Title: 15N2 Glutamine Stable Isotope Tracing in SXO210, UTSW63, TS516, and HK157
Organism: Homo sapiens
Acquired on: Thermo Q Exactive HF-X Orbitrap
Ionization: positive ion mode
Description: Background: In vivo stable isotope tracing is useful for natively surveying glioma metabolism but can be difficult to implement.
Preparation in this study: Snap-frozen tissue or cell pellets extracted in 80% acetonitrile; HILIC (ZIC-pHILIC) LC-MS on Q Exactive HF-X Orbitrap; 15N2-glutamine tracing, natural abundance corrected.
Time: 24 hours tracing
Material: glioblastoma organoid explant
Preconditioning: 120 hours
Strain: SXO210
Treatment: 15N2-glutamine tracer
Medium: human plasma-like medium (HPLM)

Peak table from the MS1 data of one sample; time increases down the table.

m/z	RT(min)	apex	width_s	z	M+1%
264.927	11.22	4.8e4	30	-	-
371.117	11.22	4.5e4	29	-	-
246.996	11.22	4.3e4	30	-	-
91.094	11.22	4.1e4	10	-	-
118.122	11.24	1.0e6	7	-	-
297.099	11.24	5.6e4	32	-	-
170.117	11.24	5.5e4	7	-	-
121.065	11.24	5.4e4	62	-	-
102.034	11.24	4.8e4	18	-	-
123.079	11.24	4.2e4	23	-	-
98.071	11.24	3.8e4	30	-	-
138.074	11.26	1.1e6	10	-	-
115.086	11.26	3.1e5	23	-	-
165.051	11.26	1.4e5	245	-	-
465.145	11.26	7.6e4	9	-	-
217.081	11.26	6.2e4	5	-	-
73.028	11.26	5.4e4	6	-	-
250.037	11.26	5.3e4	17	-	-
134.081	11.26	5.2e4	22	-	-
75.100	11.26	5.1e4	35	-	-
211.169	11.26	4.3e4	10	-	-
322.991	11.28	1.6e5	9	-	-
202.180	11.28	9.8e4	39	-	-
384.965	11.28	9.4e4	7	-	-
391.283	11.28	5.4e4	73	-	-
137.084	11.28	4.8e4	24	-	-
215.093	11.28	4.2e4	20	-	-
249.123	11.28	4.1e4	31	-	-
226.971	11.30	1.5e5	39	-	-
431.083	11.30	1.3e5	21	-	-
400.886	11.30	7.0e4	20	-	-
400.940	11.30	6.0e4	8	-	-
357.007	11.30	5.1e4	30	-	-
508.001	11.30	5.1e4	48	-	-
370.120	11.30	4.5e4	43	-	-
171.149	11.32	1.3e6	38	-	-
341.002	11.32	7.9e4	7	-	-
209.013	11.32	5.1e4	52	-	-
74.061	11.32	5.0e4	24	-	-
233.914	11.32	4.2e4	21	-	-
70.065	11.33	1.5e5	22	-	-
137.101	11.33	9.4e4	12	-	-
424.100	11.35	1.6e5	12	1	23
118.089	11.35	8.5e4	31	-	-
124.087	11.37	4.4e5	7	-	-
283.174	11.37	4.8e4	23	-	-
213.092	11.37	4.0e4	14	-	-
225.201	11.39	1.6e5	29	-	-
212.153	11.39	9.0e4	13	-	-
403.181	11.39	8.6e4	23	-	-
258.109	11.39	8.6e4	6	-	-
158.081	11.39	7.2e4	36	-	-
132.065	11.39	7.2e4	25	-	-
118.110	11.39	5.8e4	12	-	-
142.086	11.39	4.2e4	27	-	-
388.252	11.41	5.5e4	24	-	-
82.052	11.41	4.4e4	33	-	-
212.089	11.43	1.9e5	8	-	-
117.074	11.43	1.0e5	17	-	-
137.059	11.43	6.1e4	10	-	-
195.122	11.43	5.9e4	25	-	-
212.120	11.43	5.1e4	12	-	-
127.086	11.43	4.1e4	22	-	-
124.087	11.45	5.1e5	21	-	-
74.060	11.45	3.3e5	168	-	-
212.037	11.45	1.1e5	24	-	-
178.986	11.45	5.6e4	9	-	-
198.123	11.45	4.1e4	8	-	-
93.045	11.45	4.0e4	17	-	-
241.154	11.45	4.0e4	21	-	-
159.076	11.45	3.8e4	22	-	-
106.086	11.47	1.4e6	40	-	-
110.071	11.47	1.0e6	43	-	-
212.099	11.47	3.2e5	5	-	-
91.054	11.47	3.1e5	203	-	-
208.169	11.47	1.6e5	38	-	-
134.100	11.47	1.3e5	21	-	-
137.074	11.47	1.2e5	24	-	-
124.039	11.47	9.1e4	6	-	-
224.127	11.47	8.1e4	13	-	-
113.107	11.47	7.0e4	14	-	-
318.299	11.47	6.0e4	24	-	-
143.081	11.47	6.0e4	21	-	-
299.977	11.47	4.7e4	20	-	-
432.278	11.47	4.6e4	53	-	-
127.050	11.47	4.5e4	16	-	-
212.078	11.47	4.4e4	12	-	-
209.153	11.47	4.4e4	8	-	-
459.349	11.47	3.9e4	32	-	-
239.105	11.49	9.2e4	6	-	-
212.104	11.49	8.2e4	9	-	-
115.094	11.49	5.5e4	21	-	-
400.242	11.49	4.8e4	20	-	-
353.002	11.51	6.2e4	12	-	-
164.091	11.53	9.1e4	17	-	-
149.023	11.55	1.1e6	103	-	-
122.085	11.55	1.4e5	6	-	-
126.055	11.55	6.1e4	68	-	-
355.010	11.55	4.8e4	10	-	-
118.122	11.57	1.1e6	23	-	-
